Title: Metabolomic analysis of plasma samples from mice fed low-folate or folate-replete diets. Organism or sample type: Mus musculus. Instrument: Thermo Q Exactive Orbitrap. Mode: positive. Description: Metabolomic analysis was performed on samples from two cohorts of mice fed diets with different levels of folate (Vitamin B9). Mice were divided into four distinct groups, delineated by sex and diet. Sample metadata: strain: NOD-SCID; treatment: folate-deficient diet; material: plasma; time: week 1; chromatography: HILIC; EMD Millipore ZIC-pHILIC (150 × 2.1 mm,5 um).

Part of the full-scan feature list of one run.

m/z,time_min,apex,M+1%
310.087,12.08,4.7e5,-
832.583,12.08,3.0e5,-
641.148,12.08,2.7e5,-
165.113,12.08,2.0e5,-
250.051,12.10,4.0e5,-
635.140,12.10,3.2e5,-
755.685,12.10,2.6e5,-
189.113,12.10,1.2e5,-
833.587,12.14,1.6e5,-
822.070,12.16,1.9e5,-
194.118,12.16,1.9e5,-
744.678,12.18,2.6e5,-
128.953,12.18,1.9e5,-
705.581,12.18,1.5e5,-
136.022,12.18,1.4e5,-
175.144,12.20,5.5e5,-
556.137,12.20,2.1e5,-
814.626,12.22,3.6e5,-
87.399,12.22,3.1e5,-
847.167,12.22,2.7e5,-
735.800,12.24,2.0e5,-
762.590,12.26,6.2e5,-
164.920,12.26,2.7e5,-
790.619,12.28,2.8e5,-
212.103,12.28,2.1e5,-
262.888,12.30,3.2e5,-
369.351,12.30,2.6e5,-
735.570,12.30,2.3e5,-
524.371,12.30,1.7e5,-
865.579,12.32,2.5e5,-
168.069,12.32,2.0e5,-
172.116,12.32,1.1e5,-
123.964,12.32,1.0e5,-
84.396,12.32,9.6e4,-
798.753,12.34,2.7e5,-
755.577,12.34,1.7e5,-
838.557,12.34,1.3e5,-
290.269,12.34,1.3e5,-
176.961,12.36,3.5e5,-
137.983,12.36,3.2e5,-
133.028,12.36,2.3e5,-
213.094,12.36,2.1e5,-
248.021,12.36,2.0e5,-
220.916,12.36,1.5e5,-
212.081,12.36,1.3e5,-
142.939,12.37,5.3e5,-
731.604,12.37,3.4e5,-
864.575,12.37,2.2e5,-
888.574,12.37,1.7e5,-
103.955,12.37,1.7e5,-
90.066,12.37,1.6e5,-
787.665,12.37,1.6e5,-
252.977,12.37,1.5e5,-
212.176,12.37,1.4e5,-
836.608,12.39,3.5e5,69
212.087,12.39,3.3e5,-
212.106,12.39,2.8e5,-
84.284,12.39,2.2e5,-
815.691,12.39,2.1e5,-
84.508,12.39,1.9e5,-
836.545,12.39,1.7e5,-
125.000,12.39,1.4e5,-
813.681,12.41,7.4e5,-
210.061,12.41,4.6e5,-
798.812,12.41,2.7e5,-
155.107,12.41,2.1e5,-
763.596,12.41,2.0e5,-
901.728,12.41,1.9e5,-
193.034,12.41,1.7e5,-
257.149,12.41,1.1e5,-
147.076,12.41,1.0e5,-
194.085,12.43,2.4e5,-
215.094,12.43,2.1e5,-
270.156,12.43,1.6e5,-
193.134,12.43,1.5e5,-
785.648,12.43,1.5e5,-
256.030,12.47,4.9e5,-
814.685,12.47,4.0e5,-
673.229,12.47,4.0e5,-
811.664,12.47,2.9e5,54
772.583,12.47,2.8e5,-
87.511,12.47,1.9e5,-
838.623,12.47,1.8e5,-
274.041,12.49,1.6e5,-
230.990,12.49,1.5e5,-
407.030,12.49,1.3e5,-
297.056,12.51,3.5e5,-
357.249,12.51,1.5e5,-
853.493,12.53,2.6e5,-
236.998,12.55,4.0e5,-
161.079,12.57,3.9e5,-
798.697,12.57,3.3e5,-
86.060,12.57,1.4e5,-
177.102,12.59,3.7e5,-
344.184,12.59,2.7e5,-
402.226,12.59,1.4e5,-
121.966,12.61,1.9e5,-
221.149,12.61,1.5e5,-
70.065,12.63,3.4e5,-
155.079,12.63,2.8e5,-
248.170,12.63,2.7e5,-
152.128,12.63,2.3e5,-
189.113,12.63,1.4e5,-
388.189,12.63,1.1e5,-
177.061,12.65,1.6e5,-
126.103,12.65,1.6e5,-
173.154,12.65,1.2e5,-
123.964,12.67,9.9e4,-
833.585,12.69,1.4e5,-
168.138,12.69,1.3e5,-
152.047,12.71,1.9e5,-
780.550,12.71,1.7e5,-
145.985,12.71,1.5e5,-
744.823,12.71,1.5e5,-
218.150,12.71,1.4e5,-
266.966,12.71,1.2e5,-
710.920,12.71,1.0e5,-
163.133,12.71,1.0e5,-
241.154,12.71,8.9e4,-
130.159,12.71,7.8e4,-
404.174,12.73,2.2e5,-
755.470,12.73,1.9e5,-
111.055,12.73,1.1e5,-
279.159,12.77,2.3e5,-
110.071,12.77,1.3e5,-
172.116,12.77,1.2e5,-
105.954,12.77,8.5e4,-
327.008,12.81,1.8e5,-
202.180,12.81,1.6e5,-
125.090,12.81,9.0e4,-
188.139,12.83,2.6e5,-
109.101,12.83,1.3e5,-
910.262,12.83,1.3e5,-
212.014,12.83,9.1e4,-
84.081,12.83,9.1e4,-
753.546,12.85,2.0e5,-
220.925,12.85,1.3e5,-
144.066,12.85,1.2e5,-
144.102,12.87,1.4e5,-
139.050,12.87,7.9e4,-
74.096,12.89,8.3e4,-
372.216,12.91,2.0e5,-
853.369,12.91,1.4e5,-
774.596,12.91,1.1e5,-
405.199,12.93,1.1e5,-
212.109,12.93,7.7e4,-
83.060,12.95,2.5e5,-
172.153,12.95,7.6e4,-
142.948,12.97,1.6e5,-
803.466,12.97,1.1e5,-
772.583,12.99,1.0e5,-
212.177,12.99,7.4e4,-
250.051,13.01,3.9e5,-
674.231,13.01,1.0e5,-
190.050,13.01,7.5e4,-
123.055,13.07,1.5e5,-
853.431,13.07,1.2e5,-
149.060,13.07,7.5e4,-
396.915,13.09,1.0e5,-
910.193,13.09,8.2e4,-
822.909,13.11,1.5e5,-
868.567,13.13,1.3e5,-
987.844,13.13,7.8e4,-
384.220,13.13,7.1e4,-
128.953,13.15,4.1e5,-
164.930,13.19,1.1e5,-
144.927,13.19,1.0e5,-
129.102,13.39,3.4e5,-
308.091,13.41,1.6e5,-
246.181,13.43,1.7e5,-
289.053,13.47,8.4e4,-
358.200,13.49,3.0e5,-
130.080,13.49,1.6e5,-
185.069,13.51,9.7e4,-
147.119,13.53,2.9e5,-
101.107,13.53,1.6e5,-
353.147,13.53,8.1e4,-
208.191,13.53,7.9e4,-
130.091,13.55,2.5e5,-
130.047,13.55,1.5e5,-
293.218,13.55,1.0e5,-
147.159,13.57,1.7e5,-
154.124,13.62,1.9e5,-
191.103,13.62,1.8e5,-
929.507,13.62,7.8e4,-
148.110,13.64,3.8e5,-
112.076,13.64,1.2e5,-
477.270,13.64,1.0e5,-
273.068,13.64,7.5e4,-
315.187,13.66,2.9e5,27
433.331,13.66,2.4e5,-
136.100,13.66,1.4e5,-
199.091,13.66,9.9e4,-
177.109,13.68,1.5e5,-
130.125,13.68,1.4e5,-
527.252,13.68,8.7e4,-
208.154,13.68,7.2e4,-
90.094,13.70,1.8e5,-
331.165,13.70,1.5e5,-
131.083,13.70,1.4e5,-
102.091,13.70,7.7e4,-
267.113,13.70,7.2e4,-
359.164,13.72,2.8e5,-
207.051,13.72,1.5e5,-
337.169,13.72,1.4e5,-
210.109,13.72,1.4e5,-
413.164,13.72,1.0e5,-
226.086,13.76,1.2e5,-
209.075,13.78,1.4e5,-
251.135,13.78,8.7e4,-
402.164,13.78,7.8e4,-
363.046,13.80,7.5e4,-
89.060,13.84,6.5e5,-
231.069,13.84,1.3e5,-
853.307,13.88,2.2e5,-
803.642,13.88,9.7e4,-
758.773,13.88,8.8e4,-
918.194,13.88,8.1e4,-
189.148,13.88,7.3e4,-
861.118,13.90,1.0e5,-
910.462,13.92,3.3e5,-
853.182,13.92,2.0e5,-
803.526,13.92,1.3e5,-
918.261,13.92,1.3e5,-
983.777,13.92,1.1e5,-
235.080,13.92,7.2e4,-
975.351,13.94,3.5e5,-
853.619,13.94,2.1e5,-
853.241,13.94,1.4e5,111
910.730,13.94,1.3e5,-
915.457,13.94,7.2e4,-
853.556,13.96,4.5e5,-
975.278,13.96,4.4e5,-
910.328,13.96,3.8e5,-
975.136,13.96,2.6e5,-
803.406,13.96,2.3e5,-
910.060,13.96,1.8e5,-
803.171,13.96,1.7e5,-
975.565,13.96,1.4e5,-
980.992,13.96,1.2e5,-
142.948,13.96,7.9e4,-
164.930,13.96,7.1e4,-
910.262,13.98,2.8e5,82
853.369,13.98,2.6e5,52
975.635,13.98,9.7e4,-
983.924,13.98,8.3e4,-
853.430,14.00,4.8e5,-
975.208,14.00,3.1e5,-
910.128,14.00,2.9e5,-
975.496,14.00,2.2e5,-
758.830,14.00,1.5e5,-
915.659,14.00,1.4e5,-
384.221,14.00,8.9e4,-
74.096,14.00,7.4e4,-
175.110,14.02,5.2e5,-
70.065,14.02,3.7e5,-
910.394,14.02,3.0e5,-
975.066,14.02,2.5e5,-
803.585,14.02,1.8e5,-
858.492,14.02,1.5e5,-
980.776,14.02,1.0e5,-
975.422,14.04,2.3e5,-
910.528,14.04,1.9e5,-
953.710,14.04,1.4e5,-
918.394,14.04,1.1e5,-
175.146,14.04,7.2e4,-
175.057,14.06,3.2e5,-
175.108,14.06,2.2e5,-
980.849,14.06,1.6e5,142
858.303,14.06,1.4e5,-
910.195,14.08,3.2e5,-
803.349,14.08,2.6e5,-
238.115,14.08,1.6e5,-
198.104,14.08,1.3e5,-
180.074,14.08,1.2e5,-
912.656,14.08,1.1e5,-
175.091,14.08,9.3e4,-
977.073,14.08,8.5e4,-
386.206,14.10,6.6e5,-
853.496,14.10,3.9e5,-
207.109,14.10,2.9e5,-
179.090,14.10,2.9e5,-
157.108,14.10,2.5e5,-
853.682,14.10,2.3e5,-
393.194,14.10,2.2e5,-
213.075,14.10,2.1e5,-
860.869,14.10,1.3e5,-
915.391,14.10,1.0e5,148
219.083,14.12,8.2e5,-
184.124,14.12,6.5e5,-
371.212,14.12,6.2e5,18
803.290,14.12,3.1e5,-
349.230,14.12,3.1e5,-
184.130,14.12,2.0e5,-
219.109,14.12,1.4e5,-
915.926,14.12,1.4e5,-
910.660,14.12,1.2e5,-
396.215,14.12,1.1e5,-
185.119,14.12,1.0e5,-
259.075,14.12,9.3e4,-
131.129,14.12,8.4e4,-
116.071,14.14,5.6e5,-
845.049,14.14,1.5e5,-
74.023,14.14,8.8e4,-
241.065,14.14,7.8e4,-
70.065,14.16,4.0e5,-
853.245,14.16,2.1e5,-
167.104,14.16,1.9e5,-
915.792,14.16,1.6e5,-
415.176,14.16,1.2e5,-
408.188,14.16,1.0e5,-
844.848,14.16,1.0e5,-
253.096,14.16,9.4e4,-
359.239,14.16,9.3e4,-
175.059,14.18,2.9e5,-
381.220,14.18,1.8e5,-
918.195,14.18,1.5e5,-
254.092,14.18,1.1e5,-
177.119,14.18,8.3e4,-
175.129,14.20,2.4e5,-
910.260,14.20,2.3e5,-
915.660,14.20,1.7e5,-
235.057,14.20,1.6e5,-
229.091,14.20,1.2e5,-
931.294,14.20,1.1e5,-
387.210,14.20,1.0e5,-
175.134,14.20,8.3e4,-
138.105,14.22,1.6e5,-
852.556,14.22,9.0e4,-
175.102,14.22,7.5e4,-
845.249,14.30,1.1e5,-
915.593,14.32,8.9e4,-
803.230,14.34,1.7e5,-
803.409,14.34,1.3e5,-
769.270,14.52,9.3e4,-
659.377,14.52,7.5e4,-
781.761,14.54,9.1e4,-
803.647,14.56,9.0e4,-
868.687,14.58,7.1e4,-
724.075,14.60,1.0e5,-
868.889,14.60,8.6e4,-
724.242,14.62,9.6e4,-
869.089,14.62,7.3e4,-
910.394,14.64,8.4e4,-
724.409,14.67,9.4e4,-
674.231,14.69,9.9e4,-
975.280,14.69,7.1e4,-
910.261,14.71,7.7e4,-
853.619,14.71,7.2e4,-
781.911,14.75,8.5e4,-
853.683,14.75,7.2e4,-
617.179,14.83,2.0e5,23
822.800,14.83,8.3e4,-
138.055,14.85,1.9e5,-
220.925,14.85,8.9e4,-
781.762,14.85,7.4e4,-
910.191,14.87,9.2e4,-
853.369,14.89,1.3e5,-
910.261,14.91,7.1e4,-
673.229,14.95,3.0e5,-
744.536,15.07,8.6e4,-
853.307,15.07,7.2e4,-
839.441,15.09,7.1e4,-
142.948,15.13,1.0e5,-
318.938,15.30,7.4e4,-
744.631,15.40,1.0e5,-
290.087,15.42,1.1e5,-
89.060,15.44,7.0e5,-
710.875,15.48,7.1e4,-
123.040,15.52,2.8e5,-
133.097,15.52,1.0e5,-
139.018,15.52,9.9e4,-
97.991,15.56,1.4e5,-
391.960,15.56,9.9e4,-
212.081,15.62,7.0e4,-
284.870,15.74,2.4e5,-
164.067,15.74,1.1e5,-
257.933,15.77,6.6e5,-
262.888,15.77,4.3e5,-
306.852,15.77,8.3e4,-
130.050,15.81,7.7e4,-
337.899,15.85,1.9e5,-
342.854,15.85,9.0e4,-
274.932,15.89,1.2e5,-
82.014,15.89,7.1e4,-
162.076,15.99,8.0e4,-
744.679,16.03,9.0e4,-
212.081,16.05,9.3e4,-
744.631,16.09,1.9e5,-
653.518,16.09,7.2e4,-
165.088,16.11,1.5e5,-
278.903,16.15,9.1e4,-
104.071,16.17,3.8e5,-
103.955,16.17,1.1e5,-
129.066,16.21,7.1e4,-
230.140,16.23,2.9e5,-
261.121,16.25,1.2e5,-
384.221,16.25,7.5e4,-
172.116,16.27,1.3e5,-
782.566,16.27,7.1e4,-
